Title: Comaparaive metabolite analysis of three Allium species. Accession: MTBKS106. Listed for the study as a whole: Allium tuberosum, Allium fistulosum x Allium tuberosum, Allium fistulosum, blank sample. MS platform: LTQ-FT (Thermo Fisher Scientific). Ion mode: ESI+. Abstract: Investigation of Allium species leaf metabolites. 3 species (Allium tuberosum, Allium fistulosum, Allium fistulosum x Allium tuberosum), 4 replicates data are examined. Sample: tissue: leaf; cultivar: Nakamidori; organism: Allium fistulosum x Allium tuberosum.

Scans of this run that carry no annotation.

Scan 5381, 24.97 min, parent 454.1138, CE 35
mz	Int.
440.0688	14
438.9650	25
436.2388	8
425.8404	8
422.0814	11
406.9863	6
378.7215	8
376.9391	18
348.1636	70
325.0021	47
308.1890	13
251.1356	13
219.1404	100
202.1724	10

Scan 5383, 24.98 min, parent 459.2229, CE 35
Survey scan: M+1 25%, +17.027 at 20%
mz	Int.
444.0803	35
443.0037	100
442.0002	23
441.1637	73
440.4735	27
432.9662	18
427.0779	25
415.1180	35
413.3581	27
393.0833	62
381.1501	27
373.0991	18
371.3417	25
211.1290	30

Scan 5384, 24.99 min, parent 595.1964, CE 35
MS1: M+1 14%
mz	Int.
578.6044	26
577.2531	52
576.3218	85
563.3282	18
553.9575	79
513.4280	36
507.9069	27
434.3138	59
432.4641	16
383.2388	27
347.3696	26
346.2374	100
343.9108	18
328.3603	59

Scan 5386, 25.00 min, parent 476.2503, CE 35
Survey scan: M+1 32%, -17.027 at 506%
mz	Int.
460.9970	21
459.8507	12
458.9626	100
458.0862	67
447.9217	16
444.3820	18
432.3005	53
430.0463	26
417.2002	11
416.1166	16
411.6866	12
394.8208	26
332.2749	11
314.3621	29

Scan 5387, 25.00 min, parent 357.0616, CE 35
mz	Int.
340.9603	13
339.1127	100
325.0650	10

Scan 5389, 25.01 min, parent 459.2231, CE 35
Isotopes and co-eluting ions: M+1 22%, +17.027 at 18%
mz	Int.
444.0157	43
443.0652	100
442.2643	33
441.0384	36
427.2045	24
422.9861	18
416.2069	20
413.2206	31
399.1992	29
393.0634	61
369.0516	22
357.2436	26
222.2739	12
211.0274	17

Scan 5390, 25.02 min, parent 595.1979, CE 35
mz	Int.
577.2018	58
576.2295	66
558.2731	24
553.8224	44
549.3737	32
514.1796	37
513.3589	92
504.8629	24
503.4083	25
434.2548	67
433.2505	24
383.1976	29
346.3105	100
328.3415	60

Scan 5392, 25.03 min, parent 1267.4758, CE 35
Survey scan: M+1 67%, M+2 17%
mz	Int.
1235.3351	100
1234.2761	11
1144.2179	22
1113.3895	12
1112.3284	41
1105.2224	25
1081.3881	27
1073.3062	33
958.2452	11
943.2316	20
919.2451	14
911.3262	37
883.2461	11
757.2548	18

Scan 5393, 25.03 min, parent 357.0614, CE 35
mz	Int.
340.9385	13
339.0316	100
325.1157	11

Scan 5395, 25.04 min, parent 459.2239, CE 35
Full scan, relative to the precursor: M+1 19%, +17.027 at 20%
mz	Int.
450.0123	25
443.9504	43
442.9048	100
441.1790	83
435.4707	19
427.2006	23
413.1571	34
399.0369	54
393.2261	74
371.6903	18
369.0819	29
357.3352	26
338.3459	23
337.3573	21

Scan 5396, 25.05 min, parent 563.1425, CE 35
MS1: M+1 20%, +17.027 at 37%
mz	Int.
550.4214	46
549.4004	69
545.1967	89
544.2957	68
534.1354	69
533.3146	64
531.2734	29
519.0909	30
501.8974	31
498.0213	30
475.2847	55
439.1085	28
400.4255	32
329.1456	100

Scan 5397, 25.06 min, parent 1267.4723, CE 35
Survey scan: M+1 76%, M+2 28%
mz	Int.
1235.2993	100
1234.5750	9
1144.2390	12
1113.3098	8
1112.2429	27
1105.2789	26
1081.3750	19
1073.0977	26
1045.3162	11
943.1373	21
919.1863	10
911.1538	31
788.3717	10
757.2516	15

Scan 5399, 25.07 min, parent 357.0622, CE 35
mz	Int.
341.0535	13
339.0504	100
325.0583	11

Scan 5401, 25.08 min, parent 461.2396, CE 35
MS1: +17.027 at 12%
mz	Int.
445.0034	13
442.9504	100
429.8452	14
428.0397	5
417.1623	4
403.0094	5
251.1477	12
213.0928	5

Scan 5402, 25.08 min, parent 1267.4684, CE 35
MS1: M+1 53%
mz	Int.
1235.3052	100
1234.3654	13
1144.2019	13
1113.3556	9
1112.2834	22
1105.3448	27
1081.1794	22
1073.2747	30
943.2130	18
919.3230	9
911.0990	26
883.2573	8
788.1489	12
757.0651	11

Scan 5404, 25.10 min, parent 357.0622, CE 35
mz	Int.
340.9753	15
339.0984	100
325.0292	10

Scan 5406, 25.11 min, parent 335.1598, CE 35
mz	Int.
303.1608	12
182.0394	100

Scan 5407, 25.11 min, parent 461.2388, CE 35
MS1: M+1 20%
mz	Int.
445.0167	15
442.9458	100
429.9366	18
428.0003	5
251.0602	6

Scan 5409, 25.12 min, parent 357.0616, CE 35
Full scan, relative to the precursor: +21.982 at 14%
mz	Int.
341.0313	13
339.0783	100
325.0652	11

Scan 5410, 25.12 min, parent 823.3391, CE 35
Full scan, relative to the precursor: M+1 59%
mz	Int.
807.0520	8
805.1509	100
791.0308	28
773.0698	18
766.8381	5
702.2878	4
684.2254	13
661.1231	98
652.0737	5
643.1310	46
629.1511	8
611.1627	11
540.2642	13
522.2787	18

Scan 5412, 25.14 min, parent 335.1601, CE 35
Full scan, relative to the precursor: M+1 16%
mz	Int.
303.1547	10
182.0259	100

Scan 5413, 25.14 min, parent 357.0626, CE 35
mz	Int.
341.0179	15
339.0480	100
324.9713	11

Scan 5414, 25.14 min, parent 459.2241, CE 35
mz	Int.
444.0692	36
443.0995	53
442.4174	16
441.2078	65
440.3612	14
432.4113	16
429.0321	16
423.2582	41
401.0994	22
393.2152	43
377.7016	21
357.2439	19
211.2081	100
193.1903	18

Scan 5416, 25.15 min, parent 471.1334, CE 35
mz	Int.
462.4609	21
461.7339	10
456.0346	7
455.0428	19
453.2991	40
452.5468	9
430.1425	38
429.1390	11
390.0019	9
385.1917	7
381.1803	11
326.3900	11
309.1028	100
303.1429	15

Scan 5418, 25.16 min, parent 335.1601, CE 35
mz	Int.
303.1145	8
302.3668	13
182.0266	100

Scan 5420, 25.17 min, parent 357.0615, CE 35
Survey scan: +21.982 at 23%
mz	Int.
340.9863	14
339.0778	100
325.0103	11

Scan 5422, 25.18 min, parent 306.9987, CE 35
mz	Int.
291.2047	5
289.1589	30
283.9745	7
279.9709	7
279.0379	15
269.7448	4
266.0688	100
262.9800	12
260.9772	13
251.2371	8
242.9149	8
222.9573	5
189.1470	5

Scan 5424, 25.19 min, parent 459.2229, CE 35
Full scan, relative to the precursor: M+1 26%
mz	Int.
443.8657	11
442.9714	43
440.8145	100
431.3622	26
427.0350	11
423.1490	85
415.1005	12
412.9098	14
399.0795	17
397.0917	26
393.1386	25
371.4156	15
193.1408	51
175.1716	44

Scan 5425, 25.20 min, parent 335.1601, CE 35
mz	Int.
302.9380	19
182.1261	100

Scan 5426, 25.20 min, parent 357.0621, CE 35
mz	Int.
341.0538	15
339.0947	100
325.0038	10

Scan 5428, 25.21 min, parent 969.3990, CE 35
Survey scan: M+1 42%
mz	Int.
937.1132	23
807.2177	32
806.5880	8
774.9964	11
645.0289	100
613.2133	29
492.1744	30
460.2504	6

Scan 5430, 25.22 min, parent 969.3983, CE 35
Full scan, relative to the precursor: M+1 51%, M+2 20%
mz	Int.
936.9911	23
807.1071	35
806.4570	5
775.1789	16
645.0661	100
613.1400	24
492.1075	31
460.2598	5

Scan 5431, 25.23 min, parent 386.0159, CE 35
mz	Int.
370.9828	100
370.1403	15
367.7635	59
354.9171	45
352.9782	74
352.2648	6
350.0917	74
339.0894	15
338.0553	12

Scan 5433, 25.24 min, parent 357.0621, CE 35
mz	Int.
341.0097	15
339.0535	100
325.1217	11

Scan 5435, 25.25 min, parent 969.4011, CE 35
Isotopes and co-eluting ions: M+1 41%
mz	Int.
937.3103	20
936.6837	7
807.1265	40
775.0382	9
645.1230	100
613.1240	30
492.3124	30

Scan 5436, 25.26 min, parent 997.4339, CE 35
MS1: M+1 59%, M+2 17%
mz	Int.
979.2703	53
965.0765	16
951.1000	60
915.1382	25
835.0731	77
817.2041	45
803.1362	39
789.2267	100
771.2489	29
761.2262	9
753.2019	72
725.4049	17
682.3219	13
636.3971	12

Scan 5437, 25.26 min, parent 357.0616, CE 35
mz	Int.
341.0658	15
339.0732	100
324.9976	10

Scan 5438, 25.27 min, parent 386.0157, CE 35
mz	Int.
370.9624	100
370.0661	14
367.7700	52
367.0211	6
354.9014	51
352.9909	79
351.8919	5
350.0203	72
339.0460	14
337.9694	11

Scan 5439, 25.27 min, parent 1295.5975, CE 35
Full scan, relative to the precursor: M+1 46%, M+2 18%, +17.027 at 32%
mz	Int.
1133.2511	16
1132.1699	45
1026.5443	45
866.2588	69
818.7412	100
684.9343	29

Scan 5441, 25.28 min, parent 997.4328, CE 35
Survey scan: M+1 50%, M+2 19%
mz	Int.
979.2458	55
965.0594	11
951.1556	63
915.1578	31
835.0677	71
817.3167	47
803.0739	36
789.1614	100
771.2166	34
761.1542	11
753.1967	67
725.2388	13
682.2350	15
636.1870	11

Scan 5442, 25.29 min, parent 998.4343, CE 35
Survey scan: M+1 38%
mz	Int.
979.2668	54
965.0419	14
951.1277	68
933.2583	10
915.1344	33
835.0560	70
817.1787	50
803.1592	34
789.1527	100
771.2018	30
761.1979	9
753.2399	60
725.2466	12
682.2872	15

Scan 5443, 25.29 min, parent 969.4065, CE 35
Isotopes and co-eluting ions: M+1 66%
mz	Int.
937.2154	35
864.3736	4
814.2339	7
807.1088	49
775.1944	21
757.2887	7
645.1366	100
613.2131	31
492.2407	30

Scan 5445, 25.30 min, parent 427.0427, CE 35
mz	Int.
412.0230	11
410.9962	100
410.0086	7
408.7422	16
395.0609	7
322.9166	5
278.1835	6

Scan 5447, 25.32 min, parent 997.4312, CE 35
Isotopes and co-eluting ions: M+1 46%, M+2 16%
mz	Int.
979.3125	46
965.0763	12
951.1709	64
933.2723	9
915.2015	29
835.1682	54
817.3193	42
803.1179	30
789.1890	100
771.2257	26
753.1965	54
725.3873	15
682.2337	13
636.1699	10

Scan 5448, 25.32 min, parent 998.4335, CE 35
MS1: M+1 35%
mz	Int.
979.3087	44
965.1218	10
951.1338	59
933.2377	11
915.0881	32
835.0813	70
817.1790	43
803.1483	31
789.1360	100
771.2396	25
761.1672	9
753.2059	51
725.2495	14
682.1697	14

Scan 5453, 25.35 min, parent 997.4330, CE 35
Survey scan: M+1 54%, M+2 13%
mz	Int.
979.2432	59
965.2280	17
951.0828	66
919.1234	11
915.1525	38
835.0574	73
817.2314	45
803.3052	39
789.2858	100
788.6825	15
771.3092	26
753.3430	67
725.3509	17
682.2581	16

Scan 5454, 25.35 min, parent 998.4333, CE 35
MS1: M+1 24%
mz	Int.
979.2933	48
965.1821	17
951.1155	53
915.1376	25
835.0569	69
817.2283	46
804.1619	9
803.1320	34
790.1125	15
789.1561	100
771.1398	24
753.2362	49
725.2577	13
682.2746	11

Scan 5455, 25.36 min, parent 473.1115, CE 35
mz	Int.
455.0116	6
429.0237	100
387.1136	56
368.9920	40
338.9190	8
309.1858	16
279.1675	12
276.9312	5
267.1219	68
217.0878	5

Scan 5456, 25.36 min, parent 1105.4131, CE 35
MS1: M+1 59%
mz	Int.
1073.2793	100
1031.4656	10
982.4202	15
951.3171	23
950.1270	12
943.1875	25
919.4287	16
911.1664	34
790.4089	8
789.2234	36
757.1608	29
739.2378	10
721.5034	9
666.7250	9

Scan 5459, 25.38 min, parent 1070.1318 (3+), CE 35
mz	Int.
1548.6390	10
1547.9088	25
1499.4857	12
1465.6641	91
1456.6407	13
1451.3800	14
1443.2008	20
1408.8997	19
1357.7450	12
1054.8679	15
1032.4414	100
1026.3688	15
1022.8773	14
1000.1682	11

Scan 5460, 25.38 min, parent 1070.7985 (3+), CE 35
mz	Int.
1549.2075	14
1548.3871	25
1500.1768	11
1466.3717	91
1465.5936	36
1451.9679	18
1444.0673	12
1443.3082	15
1416.3646	14
1409.9813	14
1409.2740	19
1358.1111	14
1032.8110	100
1026.8218	19

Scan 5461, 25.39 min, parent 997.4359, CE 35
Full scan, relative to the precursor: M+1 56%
mz	Int.
979.3788	28
965.1958	100
951.2388	54
919.3848	21
915.2009	21
842.2000	12
835.2274	53
817.2017	33
803.2847	64
789.1193	80
771.2789	27
757.2372	21
753.3467	31
682.2299	12

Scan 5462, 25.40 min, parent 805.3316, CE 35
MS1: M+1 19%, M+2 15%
mz	Int.
773.1721	35
737.2233	4
684.1423	88
652.2184	10
643.0862	63
611.2180	4
522.1896	100

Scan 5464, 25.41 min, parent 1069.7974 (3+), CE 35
mz	Int.
1548.4147	43
1499.7366	12
1466.2284	75
1465.4944	55
1457.0135	13
1443.2133	22
1416.3840	14
1409.5288	16
1408.7585	13
1303.6674	13
1055.0819	15
1032.6018	100
1026.5769	13
1000.2180	11

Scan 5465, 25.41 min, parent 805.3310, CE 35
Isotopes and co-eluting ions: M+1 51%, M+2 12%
mz	Int.
773.2089	35
737.2219	4
684.1849	93
652.2744	11
643.1248	68
611.1312	6
522.2123	100

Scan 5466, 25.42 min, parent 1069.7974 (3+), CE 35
mz	Int.
1548.1885	17
1547.4968	20
1499.4047	15
1465.3051	100
1456.3583	22
1450.9919	15
1442.5100	26
1415.8766	14
1408.7306	28
1357.5369	18
1054.6697	18
1032.2366	80
1026.3101	18
1022.7935	12

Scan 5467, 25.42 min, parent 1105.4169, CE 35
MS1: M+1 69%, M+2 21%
mz	Int.
1073.2501	100
951.0947	37
950.2012	14
943.0822	67
919.3297	13
911.1230	38
790.1681	14
789.1818	60
771.0833	17
757.2942	21
753.1594	24
725.3479	13
721.1996	12
667.3231	14

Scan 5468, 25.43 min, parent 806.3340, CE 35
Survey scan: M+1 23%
mz	Int.
774.2068	17
773.1782	37
737.1758	4
685.2421	34
684.2043	100
653.3160	4
652.3223	9
644.1213	30
643.1131	72
611.0705	4
523.2994	34
522.2002	92

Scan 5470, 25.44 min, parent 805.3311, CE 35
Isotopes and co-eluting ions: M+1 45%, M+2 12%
mz	Int.
773.1596	33
737.1882	4
684.1951	90
652.1994	11
643.1815	64
611.2134	4
522.2017	100

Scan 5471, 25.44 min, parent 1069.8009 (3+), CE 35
mz	Int.
1548.3470	33
1499.7073	13
1466.6578	16
1465.7737	100
1457.0803	12
1452.1929	13
1451.4899	16
1443.3224	28
1409.3397	19
1358.4550	14
1357.8033	12
1055.2697	14
1032.6259	85
1026.8300	17

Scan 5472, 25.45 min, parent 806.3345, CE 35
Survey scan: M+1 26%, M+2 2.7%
mz	Int.
774.1628	15
773.1928	40
685.2759	40
684.2233	100
653.3065	5
652.3070	10
644.2164	32
643.1526	82
523.2487	32
522.2328	99

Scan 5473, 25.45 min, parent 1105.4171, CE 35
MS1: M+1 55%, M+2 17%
mz	Int.
1073.2102	100
951.3348	19
950.1100	9
943.2695	39
919.3324	18
915.2188	11
911.2021	47
790.1259	9
789.1349	63
788.3243	9
771.3324	17
757.2382	22
753.2383	37
725.2064	14

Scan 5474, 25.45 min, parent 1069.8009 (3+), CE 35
mz	Int.
1547.5638	18
1499.1769	13
1465.3422	100
1456.5199	10
1450.9667	10
1442.4426	28
1408.6982	24
1343.6002	10
1218.4258	10
1054.5886	10
1032.1942	76
1026.2561	15
999.8059	10
984.7593	7

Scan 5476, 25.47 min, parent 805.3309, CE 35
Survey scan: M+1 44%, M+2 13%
mz	Int.
773.2358	35
737.1513	4
684.2299	94
652.2692	10
643.1841	68
611.1167	7
522.1914	100

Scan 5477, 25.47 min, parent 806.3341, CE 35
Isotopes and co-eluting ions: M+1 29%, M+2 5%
mz	Int.
774.2687	27
773.1761	41
685.2370	54
684.2020	100
653.2451	6
652.3133	11
644.0834	45
643.1006	80
523.3375	47
522.2947	95
521.6578	8

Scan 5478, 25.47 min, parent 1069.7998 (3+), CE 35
mz	Int.
1548.4135	33
1499.8253	23
1466.6187	31
1465.8834	100
1457.2195	13
1452.1793	16
1451.4918	14
1443.1749	20
1409.7306	18
1408.9575	17
1055.1055	19
1032.6929	90
1023.3569	13
1010.1743	12

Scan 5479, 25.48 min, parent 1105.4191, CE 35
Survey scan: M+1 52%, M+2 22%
mz	Int.
1073.3357	100
982.2026	10
951.1274	27
950.1573	18
943.0288	51
919.2822	23
915.1309	12
911.2371	39
910.6125	10
789.2438	55
771.1570	21
757.2281	32
753.1754	44
721.2009	11

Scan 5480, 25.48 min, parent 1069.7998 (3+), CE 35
mz	Int.
1547.5797	33
1499.3768	23
1465.6332	48
1464.9756	56
1456.0790	18
1451.0516	20
1442.6302	42
1408.5289	19
1357.7426	24
1303.4656	14
1054.9183	13
1032.2518	100
1026.2560	13
1008.6184	10

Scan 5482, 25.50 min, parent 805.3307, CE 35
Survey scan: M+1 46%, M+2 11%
mz	Int.
773.1589	30
737.0915	5
684.1923	89
652.2672	11
643.1170	68
611.1278	4
522.2142	100

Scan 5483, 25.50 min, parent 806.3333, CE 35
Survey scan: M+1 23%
mz	Int.
774.1569	20
773.1562	42
737.1518	4
685.2434	38
684.2021	100
653.2672	5
652.2720	9
644.1998	30
643.1169	83
523.2509	33
522.2452	99

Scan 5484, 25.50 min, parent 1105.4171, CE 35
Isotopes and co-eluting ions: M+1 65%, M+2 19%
mz	Int.
1073.3318	100
982.3710	19
951.2573	34
950.2291	21
943.1923	43
919.3436	34
911.2559	59
883.3004	13
790.2686	14
789.1647	56
788.5121	13
771.1303	21
757.1759	25
753.2825	40

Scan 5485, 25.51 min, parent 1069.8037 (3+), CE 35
mz	Int.
1548.3907	33
1500.0933	16
1499.3395	13
1466.2341	79
1465.4701	64
1456.7881	14
1452.2855	19
1443.3615	22
1409.4321	23
1358.1803	21
1055.1224	22
1032.7153	100
1032.0580	15
1026.4739	15

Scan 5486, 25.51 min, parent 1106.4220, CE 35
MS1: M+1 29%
mz	Int.
1074.3708	100
1073.1903	55
951.1860	49
944.0817	24
943.1057	48
915.2327	21
912.2504	51
911.1323	47
790.2216	30
789.1029	63
758.2755	20
757.2900	19
754.2587	14
753.1894	36

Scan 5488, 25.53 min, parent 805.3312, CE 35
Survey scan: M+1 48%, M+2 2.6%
mz	Int.
773.1960	34
737.1481	4
684.1935	89
652.2634	11
643.0586	66
611.2123	5
522.2020	100

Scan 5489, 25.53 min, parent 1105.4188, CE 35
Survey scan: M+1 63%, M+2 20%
mz	Int.
1073.2633	100
982.2971	13
951.2576	29
950.3136	16
943.2311	25
942.5820	8
919.3472	21
915.1753	12
911.2900	54
789.1362	73
771.3445	12
757.2701	23
753.2214	29
739.3018	11

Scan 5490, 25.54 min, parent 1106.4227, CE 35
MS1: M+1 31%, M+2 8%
mz	Int.
1074.4089	86
1073.2654	100
952.1844	21
951.2460	41
944.2529	24
943.0768	57
920.3142	20
912.2646	38
911.1833	54
790.2167	30
789.1591	67
758.2609	19
757.3010	20
753.1373	42

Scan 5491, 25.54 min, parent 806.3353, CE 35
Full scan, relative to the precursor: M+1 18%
mz	Int.
774.1580	40
773.1788	34
738.2435	4
685.2713	76
684.2114	93
653.2635	8
652.2400	10
644.1617	62
643.1334	77
612.3166	6
611.2075	6
523.3233	67
522.2098	100

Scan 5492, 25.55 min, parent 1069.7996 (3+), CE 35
mz	Int.
1549.1624	12
1548.1669	40
1500.0289	20
1466.1371	46
1465.4630	63
1452.1957	21
1451.3160	14
1443.6241	22
1442.8185	26
1409.7500	14
1408.9165	26
1360.6642	14
1032.6604	100
1026.6108	12

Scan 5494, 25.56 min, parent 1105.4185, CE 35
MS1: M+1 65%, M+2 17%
mz	Int.
1073.2793	100
982.2129	10
951.1924	19
950.1820	16
943.2191	37
919.1042	18
915.1149	9
911.1970	52
789.3615	34
788.4842	10
758.2587	5
757.2981	35
753.0529	19
721.1715	14

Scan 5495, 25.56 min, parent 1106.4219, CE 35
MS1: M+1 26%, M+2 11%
mz	Int.
1074.3550	100
1073.3279	42
951.2532	29
944.1367	24
943.2637	14
920.2457	17
912.1434	27
911.2496	17
790.2718	21
789.0603	14
758.2966	19
757.3999	15
754.3813	14
753.3094	11

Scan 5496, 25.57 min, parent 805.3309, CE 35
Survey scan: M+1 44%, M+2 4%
mz	Int.
773.1628	47
737.1819	5
684.3203	100
652.3326	10
643.1116	77
611.2831	11
522.2015	100

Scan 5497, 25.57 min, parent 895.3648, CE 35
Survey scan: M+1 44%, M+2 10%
mz	Int.
863.2590	4
733.1177	100
701.1100	40
683.3773	7
580.2571	23
548.2859	12

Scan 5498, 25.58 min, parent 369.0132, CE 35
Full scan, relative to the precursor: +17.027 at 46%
mz	Int.
353.0198	5
215.0401	32
154.9092	100
136.9440	7
112.8930	7

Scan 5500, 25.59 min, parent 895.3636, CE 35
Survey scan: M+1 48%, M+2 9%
mz	Int.
863.1513	4
733.1292	100
701.1100	44
683.1984	7
580.3049	22
568.0862	4
548.1888	16

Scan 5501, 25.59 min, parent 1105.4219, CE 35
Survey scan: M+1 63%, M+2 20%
mz	Int.
1089.5222	5
1073.2327	100
982.2292	9
951.2621	11
950.1981	13
943.2341	21
919.3342	9
911.1587	39
789.0137	8
757.2705	19
753.2068	6
721.3469	7

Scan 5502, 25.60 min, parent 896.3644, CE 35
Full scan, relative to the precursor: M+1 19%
mz	Int.
863.0882	5
734.2070	26
733.1461	100
702.2100	12
701.1666	47
683.2175	6
581.1843	5
580.1538	22
548.1740	16

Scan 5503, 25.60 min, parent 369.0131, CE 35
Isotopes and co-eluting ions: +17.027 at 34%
mz	Int.
352.9576	4
214.9732	30
154.9892	100
136.8995	6
112.9919	9

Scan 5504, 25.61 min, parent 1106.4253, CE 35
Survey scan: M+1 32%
mz	Int.
1074.3673	100
1073.5110	23
983.3055	9
952.3346	5
951.3751	7
944.5649	12
943.9082	13
920.2223	18
912.1367	40
911.2185	9
758.3762	13
757.2339	7
740.2047	7
722.3163	8

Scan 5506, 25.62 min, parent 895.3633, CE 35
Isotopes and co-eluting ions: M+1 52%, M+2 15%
mz	Int.
863.0140	4
733.0878	100
701.1054	51
683.2929	8
580.1815	25
568.2410	4
548.2631	17

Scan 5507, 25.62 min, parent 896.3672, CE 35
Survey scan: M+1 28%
mz	Int.
864.1160	6
863.0438	5
734.0923	100
733.1129	96
702.2191	52
701.1320	45
684.3135	8
683.1743	6
581.2108	17
580.2017	25
569.1296	4
549.2844	10
548.2255	16

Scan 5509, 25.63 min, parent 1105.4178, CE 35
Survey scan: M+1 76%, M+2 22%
mz	Int.
1073.2705	100
982.1840	10
951.3230	5
950.2799	17
943.2883	21
919.2772	17
911.3542	36
883.1168	7
757.2395	19
739.2490	6
721.2881	8
